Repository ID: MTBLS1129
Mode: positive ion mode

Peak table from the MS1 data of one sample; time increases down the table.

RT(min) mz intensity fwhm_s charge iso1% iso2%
2.22 403.900 3.1e3 2 - - -
2.23 417.244 2.2e4 2 1 19 4
2.23 334.158 1.8e4 3 1 16 -
2.23 446.261 6.0e3 3 - - -
2.23 195.063 5.4e3 2 2 20 -
2.23 429.240 3.8e3 3 - - -
2.23 236.992 3.5e3 3 - - -
2.23 517.262 1.7e4 3 1 22 6
2.23 384.184 1.4e4 2 2 37 -
2.23 729.412 1.2e4 2 1 31 -
2.23 472.757 1.0e4 2 2 51 -
2.23 630.347 6.2e3 2 1 27 -
2.23 256.459 4.5e3 2 - - -
2.23 356.204 4.0e3 3 2 40 -
2.24 302.195 2.0e4 2 1 14 -
2.24 485.359 1.4e4 2 1 25 -
2.24 243.184 4.1e3 3 2 27 -
2.25 139.018 1.4e4 130 - - -
2.25 169.045 6.8e3 161 - - -
2.25 606.318 4.5e3 2 2 69 -
2.26 403.877 4.0e3 2 3 68 -
2.26 266.648 3.9e3 2 - - -
2.26 536.803 3.1e3 2 2 46 -
2.27 586.340 1.1e4 2 2 63 -
2.27 480.260 4.4e3 2 2 46 -
2.27 293.688 3.3e3 3 - - -
2.27 257.979 1.1e4 11 - - -
2.27 218.151 6.1e3 83 - - -
2.28 476.758 5.3e3 3 - - -
2.28 165.046 4.2e3 148 - - -
2.28 318.175 3.7e3 2 3 45 -
2.28 70.012 5.8e3 114 - - -
2.28 454.739 3.5e3 2 2 40 -
2.28 230.889 3.1e3 30 - - -
2.29 272.933 7.5e3 15 - - -
2.29 523.683 3.7e3 2 - - -
2.29 340.684 1.3e4 3 2 37 -
2.29 446.261 7.0e3 4 - - -
2.30 359.659 4.4e3 4 - - -
2.30 680.360 3.4e3 7 1 37 -
2.30 320.078 2.1e4 3 1 12 -
2.30 239.149 8.2e3 3 - - -
2.30 262.136 5.3e3 3 - - -
2.30 392.959 3.6e3 2 - - -
2.30 636.295 3.1e3 2 2 64 -
2.31 142.976 1.6e4 24 - - -
2.31 330.202 6.3e3 3 - - -
2.31 375.188 5.9e3 3 - - -
2.31 360.019 3.7e3 3 - - -
2.31 392.706 3.6e3 2 2 57 -
2.31 494.258 5.4e3 2 - - -
2.31 477.259 5.3e3 3 3 61 -
2.31 494.008 4.9e3 3 2 58 -
2.31 347.691 4.7e3 3 - - -
2.31 230.141 4.5e3 5 - - -
2.31 353.218 3.7e3 4 - - -
2.31 236.992 3.4e3 2 - - -
2.31 571.306 3.3e3 2 - - -
2.31 571.060 3.3e3 2 2 37 -
2.31 544.060 3.2e3 3 - - -
2.32 641.835 7.5e3 2 2 65 -
2.32 463.254 4.0e3 2 3 87 -
2.32 440.875 3.1e3 2 3 77 -
2.32 428.228 5.1e3 2 3 76 -
2.33 348.176 1.8e4 2 1 13 -
2.33 276.181 1.3e4 2 - - -
2.33 346.223 1.1e4 2 - - -
2.33 243.682 6.3e3 2 - - -
2.34 166.123 8.2e3 3 - - -
2.34 229.155 4.3e3 2 - - -
2.34 133.085 3.7e3 2 - - -
2.34 548.939 3.6e3 5 - - -
2.34 289.049 2.2e4 2 1 15 -
2.34 159.092 1.9e4 2 - - -
2.34 622.328 1.8e4 2 - - -
2.34 132.081 1.7e4 2 - - -
2.34 117.058 1.6e4 2 - - -
2.34 115.055 1.6e4 2 - - -
2.34 622.074 1.3e4 2 2 93 -
2.34 188.318 1.3e4 2 - - -
2.34 130.064 1.1e4 3 - - -
2.34 498.063 8.8e3 3 - - -
2.34 142.065 8.7e3 2 - - -
2.34 306.039 8.4e3 2 - - -
2.34 373.002 8.1e3 3 - - -
2.34 243.044 7.4e3 3 - - -
2.34 178.134 7.0e3 2 - - -
2.34 622.830 6.4e3 3 - - -
2.34 302.082 6.0e3 3 - - -
2.34 497.865 5.8e3 2 - - -
2.34 447.133 5.4e3 2 - - -
2.34 443.244 4.9e3 3 - - -
2.34 586.297 4.7e3 2 2 39 -
2.34 631.815 3.9e3 2 2 43 -
2.34 160.076 3.8e3 2 - - -
2.34 586.546 3.4e3 3 - - -
2.34 498.465 3.4e3 2 - - -
2.34 341.011 3.3e3 3 - - -
2.34 193.520 3.2e3 2 - - -
2.34 829.097 3.1e3 3 3 115 -
2.35 227.081 1.2e4 3 - - -
2.35 590.318 8.0e3 3 3 76 -
2.35 498.264 6.3e3 3 - - -
2.35 442.992 5.9e3 2 - - -
2.35 389.206 3.8e3 3 - - -
2.35 391.013 3.5e3 3 - - -
2.35 720.398 3.3e3 2 1 33 -
2.35 631.562 3.0e3 3 2 113 -
2.35 548.774 1.1e4 2 2 69 -
2.35 416.249 4.0e3 3 - - -
2.36 366.184 1.6e4 2 3 56 -
2.36 414.907 1.0e4 2 3 55 -
2.36 434.241 9.8e3 2 3 78 -
2.36 325.933 4.9e3 2 2 26 -
2.36 426.737 3.4e3 3 - - -
2.36 378.834 3.0e3 2 - - -
2.37 325.520 6.7e3 2 - - -
2.37 326.184 4.4e3 2 - - -
2.37 376.171 3.9e3 3 - - -
2.37 378.641 7.4e3 2 2 52 -
2.37 487.774 5.0e3 2 2 55 -
2.38 405.601 1.1e4 2 1 16 -
2.38 367.653 7.2e3 2 2 35 -
2.38 772.247 4.2e3 2 1 36 -
2.38 397.613 4.0e3 2 - - -
2.38 484.989 1.0e4 3 - - -
2.38 441.332 1.0e4 2 1 22 -
2.38 221.169 6.3e3 2 - - -
2.39 658.839 1.3e4 3 2 57 -
2.39 484.740 1.2e4 2 2 51 -
2.39 484.994 1.0e4 3 - - -
2.39 476.005 8.6e3 3 - - -
2.39 645.983 8.1e3 3 3 102 -
2.39 114.091 4.6e3 3 - - -
2.39 949.493 4.1e3 2 2 100 -
2.39 379.635 3.6e3 2 2 38 -
2.39 401.222 2.0e4 3 - - -
2.39 281.113 1.9e4 2 - - -
2.39 532.779 6.3e3 3 - - -
2.39 800.930 5.4e3 2 2 97 -
2.39 332.180 5.1e3 3 - - -
2.39 682.038 4.4e3 2 3 119 -
2.40 546.938 8.1e3 2 3 79 -
2.40 532.528 5.6e3 2 2 64 -
2.40 490.270 5.5e3 2 3 73 -
2.40 410.457 4.0e3 2 2 44 -
2.40 410.708 3.6e3 2 - - -
2.40 401.723 3.2e3 3 - - -
2.40 509.607 4.2e3 2 3 74 -
2.40 443.237 4.1e3 3 2 47 -
2.40 590.981 3.9e3 3 3 58 -
2.40 507.517 3.8e3 3 2 38 -
2.40 443.488 3.7e3 3 - - -
2.40 692.042 3.4e3 2 3 111 -
2.41 437.261 1.1e4 2 2 47 -
2.41 573.306 5.7e3 2 2 60 -
2.41 310.200 3.5e3 2 3 48 -
2.41 129.979 3.1e3 4 - - -
2.41 276.181 1.2e4 2 - - -
2.41 590.303 7.5e3 3 1 30 -
2.41 522.781 4.7e3 2 - - -
2.41 565.038 4.2e3 3 - - -
2.41 564.791 4.1e3 3 - - -
2.41 507.767 3.1e3 3 - - -
2.42 590.052 6.4e3 2 2 79 -
2.42 261.143 6.3e3 2 - - -
2.42 392.712 4.8e3 3 2 51 -
2.42 448.569 3.6e3 3 3 69 -
2.42 437.568 3.3e3 2 3 83 -
2.43 560.600 8.1e3 5 - - -
2.43 378.629 5.9e3 2 - - -
2.43 390.188 4.6e3 3 - - -
2.43 384.773 3.5e3 2 2 41 -
2.43 560.270 1.1e4 3 3 74 -
2.43 820.929 1.0e4 2 2 86 -
2.43 420.456 7.8e3 2 - - -
2.43 362.191 7.3e3 2 - - -
2.43 718.309 7.3e3 2 1 32 -
2.43 420.706 7.1e3 3 2 33 -
2.43 462.235 5.4e3 3 - - -
2.43 231.169 5.0e3 2 - - -
2.44 283.175 1.3e4 3 - - -
2.44 572.289 6.9e3 3 3 81 -
2.44 461.984 5.6e3 2 2 49 -
2.44 429.722 4.2e3 3 - - -
2.44 429.236 3.8e3 3 - - -
2.44 505.277 1.4e4 3 3 73 -
2.44 362.635 5.3e3 3 - - -
2.44 420.873 4.3e3 1 3 54 -
2.44 667.080 4.0e3 2 2 40 -
2.44 533.864 3.7e3 2 - - -
2.44 271.916 3.7e3 12 - - -
2.44 534.068 3.3e3 2 - - -
2.45 686.317 1.1e4 2 - - -
2.45 529.790 8.4e3 2 2 66 -
2.45 272.933 7.7e3 8 - - -
2.45 155.155 1.8e4 2 1 11 -
2.45 372.459 1.1e4 2 2 36 -
2.45 504.935 9.1e3 3 - - -
2.46 316.212 1.8e4 2 1 15 -
2.46 496.275 1.3e4 2 3 85 -
2.46 257.975 1.0e4 3 - - -
2.46 372.711 8.7e3 2 2 23 -
2.46 236.992 3.2e3 11 - - -
2.46 272.936 8.1e3 7 - - -
2.47 239.966 8.9e3 28 - - -
2.47 319.130 5.0e3 3 - - -
2.47 651.807 4.7e3 3 2 71 -
2.47 622.313 4.3e3 3 2 68 -
2.48 548.618 1.1e4 3 - - -
2.48 436.196 1.1e4 2 1 24 -
2.48 434.875 6.6e3 2 3 60 -
2.48 821.420 6.1e3 2 2 87 -
2.48 560.933 5.8e3 3 3 54 -
2.48 463.555 5.7e3 3 3 80 -
2.48 548.952 4.7e3 3 - - -
2.48 470.724 4.5e3 2 - - -
2.48 405.417 4.4e3 2 - - -
2.48 420.954 3.3e3 2 - - -
2.48 461.250 8.4e3 3 3 82 -
2.48 506.768 5.3e3 2 - - -
2.48 691.368 5.1e3 2 2 86 -
2.48 405.216 3.7e3 3 - - -
2.48 674.687 3.3e3 2 3 108 -
2.48 420.700 3.3e3 2 - - -
2.49 301.119 1.3e4 3 1 13 6
2.49 197.172 1.0e4 115 - - -
2.49 458.553 8.4e3 2 3 66 -
2.49 687.329 6.0e3 3 2 55 -
2.49 333.878 6.0e3 2 3 60 -
2.49 477.559 4.8e3 2 3 67 -
2.49 424.898 4.8e3 3 3 67 -
2.49 506.908 3.9e3 2 - - -
2.49 534.742 3.1e3 3 2 55 -
2.50 384.773 1.2e4 2 2 43 -
2.50 505.266 5.2e3 3 3 78 -
2.50 500.313 3.8e3 2 2 59 -
2.50 768.538 3.1e3 2 1 46 -
2.50 174.021 6.1e3 2 - - -
2.50 527.281 5.1e3 3 - - -
2.51 467.265 1.3e4 2 3 71 -
2.51 268.660 8.7e3 3 - - -
2.51 465.233 4.2e3 3 - - -
2.51 438.915 5.4e3 2 3 75 -
2.52 88.022 8.4e3 1 - - -
2.52 280.099 7.9e3 4 - - -
2.52 100.112 6.6e3 2 - - -
2.52 101.950 5.3e3 6 - - -
2.52 229.144 3.3e3 4 - - -
2.52 269.126 1.3e4 3 - - -
2.53 255.945 2.2e4 93 - - -
2.53 585.375 8.8e3 2 1 27 -
2.53 364.186 4.5e3 3 - - -
2.53 540.784 3.6e3 3 - - -
2.53 258.130 3.2e3 5 - - -
2.53 120.081 6.3e3 3 - - -
2.54 765.369 2.1e4 2 2 82 -
2.54 523.233 1.5e4 2 3 81 -
2.54 392.926 8.8e3 3 - - -
2.54 784.346 5.0e3 2 2 72 -
2.54 535.882 4.2e3 2 3 71 -
2.54 517.908 4.1e3 3 3 91 -
2.54 392.676 1.0e4 2 2 49 -
2.54 528.267 9.8e3 3 1 30 -
2.54 628.328 6.5e3 3 2 62 -
2.54 283.609 3.4e3 3 - - -
2.55 231.907 5.0e3 4 - - -
2.55 396.871 4.8e3 3 3 75 -
2.55 220.023 4.5e3 10 - - -
2.56 327.200 1.8e4 3 - - -
2.56 344.227 1.4e4 2 1 13 -
2.56 130.158 3.7e3 8 - - -
2.56 271.916 3.3e3 5 - - -
2.57 272.933 8.4e3 11 - - -
2.57 470.013 7.5e3 2 - - -
2.57 469.761 6.8e3 2 2 62 -
2.57 396.173 5.0e3 3 - - -
2.57 147.090 4.7e3 3 - - -
2.57 585.297 3.2e3 2 - - -
2.57 129.979 3.2e3 42 - - -
2.58 547.756 4.5e3 3 1 31 -
2.58 282.907 3.5e3 3 - - -
2.59 358.196 9.5e3 2 - - -
2.59 326.208 6.4e3 3 - - -
2.59 628.822 5.1e3 3 2 67 -
2.60 460.239 1.2e4 2 - - -
2.60 612.981 8.7e3 2 3 97 -
2.60 246.170 8.1e3 2 - - -
2.60 583.279 6.9e3 2 2 58 -
2.60 469.474 3.7e3 2 - - -
2.60 459.987 1.2e4 3 2 63 -
2.60 564.316 5.3e3 2 2 57 -
2.61 578.054 1.7e4 3 1 13 -
2.61 578.804 1.3e4 2 - - -
2.61 710.511 1.2e4 3 1 14 -
2.61 932.468 1.1e4 3 - - -
2.61 627.831 1.1e4 2 3 65 -
2.61 932.066 9.5e3 3 1 32 -
2.61 627.997 9.1e3 3 - - -
2.61 932.668 8.5e3 2 - - -
2.61 538.426 6.2e3 3 - - -
2.61 753.396 5.8e3 3 - - -
2.61 950.894 5.8e3 3 - - -
2.61 753.192 5.7e3 3 - - -
2.61 666.341 5.5e3 3 - - -
2.61 776.724 5.3e3 3 1 64 -
2.61 578.931 5.1e3 2 - - -
2.61 594.062 4.8e3 3 - - -
2.61 939.854 4.8e3 3 - - -
2.61 957.878 4.7e3 2 - - -
2.61 830.262 4.6e3 3 3 87 -
2.61 666.053 4.5e3 3 - - -
2.61 940.059 4.4e3 3 - - -
2.61 594.812 4.3e3 3 - - -
2.61 538.573 4.2e3 2 - - -
2.61 929.068 3.8e3 3 - - -
2.61 745.655 3.2e3 3 - - -
2.61 958.279 3.2e3 3 - - -
2.61 621.447 2.1e4 2 - - -
2.61 594.310 2.0e4 2 - - -
2.61 621.320 2.0e4 2 - - -
2.61 993.504 1.8e4 2 1 10 -
2.61 777.059 1.7e4 3 - - -
2.61 594.438 1.7e4 3 - - -
2.61 679.496 1.6e4 2 - - -
2.61 621.574 1.6e4 2 - - -
2.61 621.195 1.6e4 2 2 54 -
2.61 777.222 1.5e4 3 - - -
2.61 709.649 1.5e4 2 1 41 27
2.61 594.185 1.4e4 3 2 54 -
2.61 594.561 1.4e4 2 - - -
2.61 950.490 1.4e4 2 - - -
2.61 670.924 1.4e4 2 - - -
2.61 950.287 1.4e4 2 - - -
2.61 925.279 1.4e4 2 - - -
2.61 993.304 1.3e4 2 1 28 -
2.61 827.754 1.3e4 2 1 78 -
2.61 782.572 1.3e4 3 2 50 -
2.61 932.270 1.2e4 3 - - -
2.61 776.891 1.2e4 3 3 99 -
2.61 924.279 1.2e4 3 - - -
2.61 678.779 1.2e4 3 - - -
2.61 993.903 1.2e4 2 - - -
2.61 791.743 1.1e4 3 1 76 -
2.61 950.087 1.0e4 2 - - -
2.61 777.393 9.0e3 3 - - -
2.61 782.407 9.0e3 3 3 135 -
2.61 834.410 9.0e3 3 3 76 -
2.61 679.640 8.9e3 2 - - -
2.61 950.687 8.7e3 3 - - -
2.61 834.244 8.3e3 2 3 103 -
2.61 798.402 7.7e3 3 - - -
2.61 711.938 7.5e3 3 - - -
2.61 621.071 7.1e3 3 - - -
2.61 642.621 6.9e3 3 - - -
2.61 712.084 6.9e3 3 - - -
2.61 671.350 6.7e3 2 - - -
2.61 994.104 6.7e3 2 - - -
2.61 666.194 6.4e3 3 - - -
2.61 538.285 6.2e3 3 - - -
2.61 587.058 6.1e3 2 2 48 -
2.61 938.883 5.5e3 2 - - -
2.61 545.292 5.5e3 3 1 41 -
2.61 452.730 5.5e3 3 2 52 -
2.61 798.231 5.4e3 3 3 116 -
2.61 587.434 5.4e3 3 - - -
2.61 932.869 5.3e3 3 - - -
2.61 774.395 5.0e3 2 - - -
2.61 715.794 4.9e3 2 - - -
2.61 627.664 4.9e3 2 - - -
2.61 993.104 4.7e3 3 - - -
2.61 949.884 4.7e3 2 - - -
2.61 798.737 4.6e3 3 - - -
2.61 715.647 4.6e3 2 - - -
2.61 958.079 4.5e3 2 - - -
2.61 715.498 4.4e3 3 - - -
2.61 642.194 4.3e3 2 - - -
2.61 666.483 4.3e3 2 - - -
2.61 715.360 4.2e3 3 - - -
2.61 562.171 4.2e3 3 - - -
2.61 957.675 4.1e3 3 - - -
2.61 931.866 4.1e3 2 - - -
2.61 783.387 4.0e3 2 - - -
2.61 712.224 3.9e3 3 - - -
2.61 782.238 3.8e3 3 - - -
2.61 783.547 3.8e3 3 - - -
2.61 753.595 3.8e3 3 - - -
2.61 939.658 3.7e3 2 - - -
2.61 929.470 3.7e3 2 - - -
2.61 834.081 3.4e3 3 - - -
2.61 929.272 3.4e3 3 - - -
2.61 830.097 3.3e3 3 3 164 -
2.61 684.488 3.3e3 2 - - -
2.61 671.494 3.3e3 3 - - -
2.61 715.939 3.3e3 2 - - -
2.61 695.217 3.2e3 3 - - -
2.61 695.069 3.2e3 3 - - -
2.61 642.906 3.2e3 2 - - -
2.61 936.659 3.1e3 2 - - -
2.62 993.701 1.6e4 2 - - -
